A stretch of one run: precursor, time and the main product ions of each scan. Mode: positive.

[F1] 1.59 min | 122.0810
strong (>30%): 78.0339 80.0495
medium (5-30%): 106.0289

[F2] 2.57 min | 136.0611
strong (>30%): 136.0618
medium (5-30%): 65.0134 92.0244 119.0353
weak (<5%): 67.0287

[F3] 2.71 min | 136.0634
strong (>30%): 136.0620
medium (5-30%): 65.0134 92.0240 119.0350
weak (<5%): 67.0289

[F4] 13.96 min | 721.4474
strong (>30%): 372.2179
medium (5-30%): 354.2068 373.2213 374.2167
weak (<5%): 145.9891 233.2268

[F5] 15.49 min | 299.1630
strong (>30%): 299.1633
medium (5-30%): 204.9818
weak (<5%): 222.9910 267.0726

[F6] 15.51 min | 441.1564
strong (>30%): 149.0240 149.0328 299.2596 369.0985 387.1091
medium (5-30%): 65.0386 121.0291 121.0397 150.0272 203.0708 221.0814 300.2632 370.1021 388.1129

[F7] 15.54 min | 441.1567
strong (>30%): 65.0386 149.0241 369.0983 387.1090
medium (5-30%): 103.0183 121.0287 150.0280 203.0709 221.0822 299.2596 370.1022 388.1123
weak (<5%): 167.0343 389.1158

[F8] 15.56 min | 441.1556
strong (>30%): 149.0239 369.0979 387.1093
medium (5-30%): 65.0388 121.0291 150.0271 203.0711 221.0821 299.2594 370.1016 388.1123

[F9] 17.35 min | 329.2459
strong (>30%): 327.3824
medium (5-30%): 329.2464

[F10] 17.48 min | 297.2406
strong (>30%): 297.2410
medium (5-30%): 74.0965

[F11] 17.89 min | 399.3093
strong (>30%): 399.3096
medium (5-30%): 331.2234
weak (<5%): 332.2265

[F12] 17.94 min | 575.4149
strong (>30%): 575.4155
medium (5-30%): 81.0699 95.0859 265.2540

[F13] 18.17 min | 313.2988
strong (>30%): 294.2802
medium (5-30%): 84.0447 295.2832 311.2573 313.2950
weak (<5%): 238.2188

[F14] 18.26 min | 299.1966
strong (>30%): 299.1970
medium (5-30%): 298.3472
weak (<5%): 299.3516

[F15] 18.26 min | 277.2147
strong (>30%): 134.0605 150.0559 151.0631 166.0869
medium (5-30%): 106.0653 152.0663 167.0901

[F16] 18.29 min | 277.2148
strong (>30%): 134.0604 150.0555 151.0631 166.0869
medium (5-30%): 106.0655 152.0670 167.0901

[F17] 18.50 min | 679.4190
strong (>30%): 679.4191
medium (5-30%): 396.2194 414.2300 424.2502

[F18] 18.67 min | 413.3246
strong (>30%): 413.3250
medium (5-30%): 95.0857 159.1174 395.3679
weak (<5%): 81.0696 145.1010 173.1331 396.3725

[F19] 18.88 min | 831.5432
strong (>30%): 831.5432

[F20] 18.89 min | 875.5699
strong (>30%): 875.5701

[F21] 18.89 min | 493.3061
strong (>30%): 493.3062
weak (<5%): 307.2640

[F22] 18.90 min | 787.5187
strong (>30%): 787.5177
weak (<5%): 184.0733 198.9745

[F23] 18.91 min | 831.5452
strong (>30%): 831.5457
weak (<5%): 551.3059

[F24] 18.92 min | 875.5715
strong (>30%): 875.5714
weak (<5%): 595.3288 667.3501

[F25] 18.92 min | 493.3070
strong (>30%): 493.3066
weak (<5%): 81.0701 89.0599 133.0869 307.2631

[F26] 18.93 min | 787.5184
strong (>30%): 787.5184
weak (<5%): 184.0743 507.2764 579.2999

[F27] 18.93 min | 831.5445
strong (>30%): 831.5447
weak (<5%): 551.3054

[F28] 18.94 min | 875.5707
strong (>30%): 875.5707
weak (<5%): 595.3293

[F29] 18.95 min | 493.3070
strong (>30%): 493.3071
weak (<5%): 89.0602 133.0866 307.2646 308.2675

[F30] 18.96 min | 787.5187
strong (>30%): 787.5183
weak (<5%): 198.9755 507.2792 579.2979

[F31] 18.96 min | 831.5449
strong (>30%): 831.5447
weak (<5%): 551.3040 623.3258

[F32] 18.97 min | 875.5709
strong (>30%): 875.5706
weak (<5%): 595.3268

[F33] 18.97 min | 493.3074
strong (>30%): 493.3066
weak (<5%): 89.0600 307.2635

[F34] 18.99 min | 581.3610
strong (>30%): 581.3598
weak (<5%): 515.3185

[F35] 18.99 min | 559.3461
strong (>30%): 559.3464
weak (<5%): 307.2631

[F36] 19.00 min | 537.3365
strong (>30%): 537.3330 537.8348

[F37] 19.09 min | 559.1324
strong (>30%): 559.1321
medium (5-30%): 559.3445

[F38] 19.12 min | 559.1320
strong (>30%): 559.1318
medium (5-30%): 559.3462

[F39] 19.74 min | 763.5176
strong (>30%): 763.5190

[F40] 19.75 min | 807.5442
strong (>30%): 807.5447
weak (<5%): 551.3038

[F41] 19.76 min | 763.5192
strong (>30%): 763.5182

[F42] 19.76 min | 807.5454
strong (>30%): 807.5449
weak (<5%): 551.3038

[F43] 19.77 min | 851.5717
strong (>30%): 851.5706
weak (<5%): 595.3276

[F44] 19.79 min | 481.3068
strong (>30%): 481.3061
weak (<5%): 89.0597 133.0861 283.2636 284.2672

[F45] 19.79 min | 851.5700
strong (>30%): 851.5701
weak (<5%): 595.3302

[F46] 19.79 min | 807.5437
strong (>30%): 807.5449
weak (<5%): 551.3039

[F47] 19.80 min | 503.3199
strong (>30%): 503.3200
weak (<5%): 283.2641 284.2685 501.3762 501.5158

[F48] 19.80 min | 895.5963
strong (>30%): 895.5982
weak (<5%): 639.3561

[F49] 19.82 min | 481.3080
strong (>30%): 481.3073
weak (<5%): 89.0600 283.2643 284.2675

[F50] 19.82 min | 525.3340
strong (>30%): 525.3331
weak (<5%): 89.0595 283.2644 284.2676

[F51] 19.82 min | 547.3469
strong (>30%): 547.3458
weak (<5%): 283.2642 284.2671 481.3060

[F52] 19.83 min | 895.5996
strong (>30%): 895.5963

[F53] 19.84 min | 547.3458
strong (>30%): 547.3459
weak (<5%): 283.2643 284.2677 545.4012

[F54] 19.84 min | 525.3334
strong (>30%): 525.3331
weak (<5%): 283.2639

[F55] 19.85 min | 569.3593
strong (>30%): 569.3594
weak (<5%): 90.9764 226.9521 283.2651

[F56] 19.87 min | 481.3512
strong (>30%): 481.3512
medium (5-30%): 481.3069 481.8070

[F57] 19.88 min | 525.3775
strong (>30%): 525.3766
medium (5-30%): 525.3325 525.8339

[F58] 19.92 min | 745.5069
strong (>30%): 745.5071
weak (<5%): 745.8816

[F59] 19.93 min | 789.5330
strong (>30%): 789.5347
weak (<5%): 507.2783 579.2993

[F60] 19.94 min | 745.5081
strong (>30%): 745.5083
weak (<5%): 463.2517 535.2740

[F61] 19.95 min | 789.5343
strong (>30%): 789.5341
weak (<5%): 507.2783 579.2990

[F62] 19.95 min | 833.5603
strong (>30%): 833.5609
weak (<5%): 551.3036 623.3254

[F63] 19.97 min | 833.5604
strong (>30%): 833.5613
weak (<5%): 551.3050 623.3254

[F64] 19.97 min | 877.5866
strong (>30%): 877.5868
weak (<5%): 595.3314 667.3528

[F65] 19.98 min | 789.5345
strong (>30%): 789.5347
weak (<5%): 507.2778

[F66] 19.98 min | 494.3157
strong (>30%): 494.3143
weak (<5%): 89.0599 133.0862 309.2797 310.2832

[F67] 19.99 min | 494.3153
strong (>30%): 494.3148
medium (5-30%): 309.2798
weak (<5%): 89.0601 133.0862 177.1124 310.2836

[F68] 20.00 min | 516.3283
strong (>30%): 516.3275
weak (<5%): 89.0598 133.0861 309.2797 310.2828

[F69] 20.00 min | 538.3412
strong (>30%): 538.3408
weak (<5%): 89.0598 133.0860 309.2794 310.2828

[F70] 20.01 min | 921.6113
strong (>30%): 921.6125
weak (<5%): 639.3565 711.3772

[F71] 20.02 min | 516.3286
strong (>30%): 516.3276
medium (5-30%): 309.2800
weak (<5%): 89.0601 133.0864 310.2835

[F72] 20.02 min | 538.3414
strong (>30%): 538.3409
medium (5-30%): 309.2796
weak (<5%): 89.0598 133.0864 310.2833

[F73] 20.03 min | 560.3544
strong (>30%): 560.3536
weak (<5%): 89.0598 133.0860 309.2793 310.2828

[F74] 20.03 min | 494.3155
strong (>30%): 494.3149
weak (<5%): 89.0599 133.0864 309.2802 310.2831

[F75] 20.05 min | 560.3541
strong (>30%): 560.3535
medium (5-30%): 309.2798
weak (<5%): 89.0598 133.0860 310.2839

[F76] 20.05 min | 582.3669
strong (>30%): 582.3666
weak (<5%): 89.0598 309.2794 310.2827 516.3278

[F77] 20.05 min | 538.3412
strong (>30%): 538.3409
weak (<5%): 89.0601 133.0863 309.2798 310.2839

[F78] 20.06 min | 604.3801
strong (>30%): 604.3800
weak (<5%): 89.0596 309.2795 310.2830 538.3406 538.8414

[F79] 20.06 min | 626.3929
strong (>30%): 626.3928
weak (<5%): 89.0599 309.2796 310.2820 560.3539 560.8547

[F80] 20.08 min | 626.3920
strong (>30%): 626.3928
weak (<5%): 89.0601 309.2798 310.2823 560.3536 560.8560

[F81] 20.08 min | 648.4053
strong (>30%): 648.4054
weak (<5%): 89.0597 309.2787 310.2841 582.3654 582.8683 583.3708

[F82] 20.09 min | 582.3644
strong (>30%): 582.3669
weak (<5%): 89.0596 133.0859 309.2795 310.2827

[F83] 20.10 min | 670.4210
strong (>30%): 670.4199
weak (<5%): 309.2796 604.3791 604.8801

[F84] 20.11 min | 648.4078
strong (>30%): 648.4061
weak (<5%): 89.0596 309.2789 582.3659 582.8685

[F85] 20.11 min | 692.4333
strong (>30%): 692.4324
medium (5-30%): 626.3938
weak (<5%): 309.2787 626.8948

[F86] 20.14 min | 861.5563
strong (>30%): 861.5570
medium (5-30%): 791.4861 792.4880
weak (<5%): 806.5682

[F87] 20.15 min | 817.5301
strong (>30%): 817.5293
weak (<5%): 198.9739

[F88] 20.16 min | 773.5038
strong (>30%): 773.5021
medium (5-30%): 195.0036 226.9528 603.5359
weak (<5%): 604.5352

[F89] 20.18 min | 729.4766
strong (>30%): 729.4769
weak (<5%): 184.0744

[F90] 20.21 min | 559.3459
strong (>30%): 559.3467
weak (<5%): 309.2797 557.3489

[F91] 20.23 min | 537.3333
strong (>30%): 537.3331
weak (<5%): 226.9516 265.9625 309.2797 310.2844 535.3328

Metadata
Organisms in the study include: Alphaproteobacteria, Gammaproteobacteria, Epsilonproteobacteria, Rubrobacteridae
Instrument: maXis
Preparation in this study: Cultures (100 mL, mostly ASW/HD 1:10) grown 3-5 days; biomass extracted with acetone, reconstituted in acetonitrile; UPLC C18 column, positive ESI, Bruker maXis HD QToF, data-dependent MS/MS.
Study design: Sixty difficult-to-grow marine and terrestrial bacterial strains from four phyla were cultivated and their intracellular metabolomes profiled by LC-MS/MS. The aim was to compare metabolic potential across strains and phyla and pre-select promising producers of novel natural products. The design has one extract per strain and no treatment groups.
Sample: material: bacterial cells; extract: acetone extract of biomass; method: C18 reversed phase, positive ESI, maXis QToF
Data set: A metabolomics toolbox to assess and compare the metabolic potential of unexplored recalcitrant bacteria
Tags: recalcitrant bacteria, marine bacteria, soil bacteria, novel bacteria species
